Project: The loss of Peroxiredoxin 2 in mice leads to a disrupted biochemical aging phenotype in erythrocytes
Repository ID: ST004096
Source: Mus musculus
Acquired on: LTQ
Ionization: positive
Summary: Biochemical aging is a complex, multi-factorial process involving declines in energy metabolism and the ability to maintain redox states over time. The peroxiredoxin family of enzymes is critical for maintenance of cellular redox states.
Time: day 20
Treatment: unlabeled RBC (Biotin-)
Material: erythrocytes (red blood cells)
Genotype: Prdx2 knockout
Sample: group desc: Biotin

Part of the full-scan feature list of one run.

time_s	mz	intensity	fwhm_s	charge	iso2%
249	328.2	1.4e4	24	-	-
249	292.1	1.3e4	7	-	-
249	414.1	1.3e4	3	-	-
249	502.1	1.2e4	2	-	-
249	277.1	1.1e4	8	-	-
249	343.8	1.2e4	4	-	-
249	805.2	1.1e4	4	-	-
249	621.4	2.6e4	2	1	-
250	411.0	5.8e4	3	-	-
250	369.3	1.7e4	11	-	-
250	363.2	1.5e4	2	-	-
250	413.3	1.3e4	4	-	-
250	613.2	1.1e4	2	1	-
250	368.2	1.1e4	2	-	-
250	425.1	1.1e4	10	-	-
250	520.1	1.1e4	3	-	-
251	574.9	1.5e4	2	-	-
251	576.0	1.4e4	2	-	-
251	416.2	1.1e4	2	-	-
251	194.2	6.9e4	4	-	-
251	255.0	4.8e4	2	-	-
251	405.3	3.5e4	2	1	-
251	253.2	3.3e4	3	-	-
251	216.1	3.2e4	15	-	-
251	226.1	3.2e4	2	-	-
251	605.6	3.1e4	2	1	-
251	610.6	1.6e4	2	-	-
251	643.3	1.5e4	2	-	-
251	434.9	1.4e4	2	-	-
251	453.5	1.4e4	2	-	-
251	317.2	1.3e4	14	-	-
251	604.7	1.1e4	4	-	-
252	252.2	1.8e4	2	-	-
252	610.2	1.1e4	2	1	-
252	390.2	2.4e4	2	-	-
252	412.7	1.7e4	7	-	-
252	326.2	1.6e4	6	-	-
252	501.9	1.2e4	3	-	-
252	315.2	2.8e4	2	-	-
252	409.8	2.2e4	9	-	-
252	341.2	1.1e4	2	-	-
253	333.0	1.4e4	2	-	-
253	120.1	1.1e4	6	-	-
254	374.1	1.7e4	2	-	-
254	408.5	1.6e4	2	-	-
254	393.1	1.5e4	4	-	-
254	362.3	1.4e4	3	-	-
254	259.4	1.4e4	4	-	-
254	591.0	6.8e4	2	1	-
254	670.8	6.4e4	2	-	-
254	373.0	2.9e4	2	-	-
254	669.7	2.4e4	2	-	-
254	464.0	2.1e4	2	-	-
254	375.1	1.5e4	5	-	-
254	376.0	1.5e4	4	-	-
254	334.2	1.3e4	3	-	-
254	671.6	6.1e4	2	1	-
254	592.9	5.2e4	1	1	-
254	375.2	2.1e4	3	-	-
254	345.9	1.8e4	3	-	-
254	464.4	1.6e4	2	-	-
254	827.0	1.3e4	4	-	-
255	469.1	1.8e4	2	-	-
255	450.1	1.4e4	3	-	-
256	329.5	2.8e4	4	-	-
256	139.1	2.3e4	57	-	-
256	489.6	1.6e4	3	-	-
256	477.1	1.1e4	3	-	-
256	355.2	3.7e4	2	-	-
256	337.1	1.5e4	7	-	-
256	478.9	1.3e4	2	-	-
256	377.0	1.1e4	3	-	-
256	810.1	1.5e4	3	-	-
257	157.2	4.8e4	38	-	-
257	805.0	1.7e4	2	-	-
257	390.1	1.5e4	3	-	-
258	407.5	1.4e4	6	-	-
258	372.2	1.2e4	4	-	-
258	484.2	1.2e4	2	-	-
258	315.2	3.1e4	2	-	-
258	294.1	2.0e4	5	-	-
258	375.2	1.5e4	4	-	-
258	316.1	1.4e4	9	-	-
258	494.1	1.4e4	3	-	-
258	334.1	1.1e4	7	-	-
259	411.2	8.4e4	6	-	-
259	302.3	7.4e4	2	1	-
259	104.2	5.2e4	4	-	-
259	826.7	3.9e4	1	-	-
259	408.9	3.5e4	11	-	-
259	359.3	2.9e4	3	-	-
259	331.1	2.5e4	3	-	-
259	261.1	2.4e4	5	-	-
259	433.2	2.3e4	3	1	-
259	389.4	1.8e4	2	-	-
259	447.5	1.5e4	5	-	-
259	449.2	1.5e4	5	-	-
259	824.6	1.4e4	5	-	-
259	431.2	1.4e4	5	-	-
259	275.1	1.2e4	3	-	-
259	432.2	1.2e4	4	-	-
259	113.1	1.1e4	4	-	-
259	946.5	1.1e4	2	1	-
259	609.9	1.1e4	5	-	-
259	513.2	1.4e4	3	-	-
259	508.3	1.3e4	3	-	-
259	416.2	1.2e4	3	-	-
260	523.1	3.0e4	2	1	-
260	495.2	1.5e4	3	-	-
260	528.4	1.3e4	2	-	-
260	309.2	1.3e4	3	-	-
260	428.1	1.2e4	4	-	-
260	392.2	2.4e4	5	-	-
260	117.2	1.8e4	20	-	-
261	805.5	1.6e4	7	-	-
261	314.2	8.8e4	2	-	-
261	361.9	2.1e4	3	-	-
261	412.6	1.9e4	2	-	-
261	813.1	1.7e4	3	-	-
262	542.3	1.4e4	2	1	-
262	307.3	1.2e4	4	-	-
262	526.3	1.1e4	7	-	-
262	448.2	2.8e4	6	-	-
263	552.5	3.0e4	2	-	-
263	233.3	2.1e4	3	-	-
263	413.2	1.5e4	9	-	-
263	311.2	1.2e4	7	-	-
264	273.1	2.8e4	5	-	-
264	322.1	1.1e4	12	-	-
264	427.1	2.3e4	13	-	-
264	105.1	1.8e4	8	-	-
264	266.1	1.6e4	6	-	-
264	571.7	1.1e4	3	-	-
264	560.3	1.1e4	3	-	-
265	582.0	2.1e4	2	-	-
265	407.4	1.3e4	10	-	-
265	806.0	1.2e4	3	-	-
265	147.2	3.9e4	96	-	-
265	387.3	3.3e4	3	-	-
265	383.3	2.4e4	7	-	-
265	367.2	1.1e4	11	-	-
265	382.1	5.0e4	3	-	-
265	343.3	1.8e4	2	-	-
265	319.0	1.2e4	4	-	-
266	338.1	3.1e4	2	-	-
266	596.4	2.0e4	3	1	21
266	339.1	1.4e4	4	-	-
266	601.3	1.4e4	3	-	-
266	148.3	3.5e4	32	-	-
266	346.2	1.8e4	3	-	-
266	306.2	1.2e4	3	-	-
267	457.1	1.1e4	4	-	-
267	412.8	2.1e4	5	-	-
267	611.0	1.6e4	2	-	-
267	611.9	1.1e4	3	-	-
268	431.3	3.1e4	5	1	-
268	504.2	2.4e4	2	-	-
268	456.2	1.5e4	5	-	-
268	381.5	1.4e4	4	-	-
268	426.1	7.2e4	2	-	-
268	315.2	3.0e4	5	-	-
268	625.7	1.8e4	3	-	-
268	805.4	1.4e4	6	-	-
268	367.4	1.2e4	2	-	-
268	347.2	3.0e4	2	-	-
268	348.2	2.1e4	2	-	-
268	352.3	1.4e4	2	-	-
268	804.6	1.4e4	2	-	-
269	411.9	5.8e4	7	-	-
269	264.1	1.8e4	5	-	-
269	386.3	1.1e4	2	-	-
269	319.9	1.1e4	7	-	-
269	192.1	3.7e4	6	-	-
269	225.1	2.5e4	6	-	-
269	454.9	1.5e4	15	-	-
270	220.1	5.1e4	3	-	-
270	475.2	2.6e4	4	1	28
270	329.2	2.0e4	9	-	-
270	470.1	3.7e4	4	1	-
270	534.2	1.3e4	4	-	-
270	358.3	1.2e4	2	-	-
270	538.5	1.1e4	2	-	-
270	133.1	2.8e4	52	-	-
270	252.1	1.8e4	4	-	-
270	403.3	1.5e4	2	-	-
270	369.3	1.3e4	3	-	-
270	495.1	1.1e4	5	-	-
270	439.1	1.1e4	3	-	-
271	504.0	2.9e4	2	1	26
271	323.3	2.5e4	10	-	-
271	407.9	1.5e4	2	-	-
271	115.2	2.2e4	27	-	-
271	595.9	1.4e4	3	-	-
272	518.3	1.9e4	3	-	-
272	156.2	1.3e4	11	-	-
272	684.4	1.3e4	2	-	-
272	425.3	1.1e4	3	-	-
272	399.2	5.2e4	2	1	-
272	270.1	4.5e4	2	-	-
272	290.1	2.2e4	5	-	-
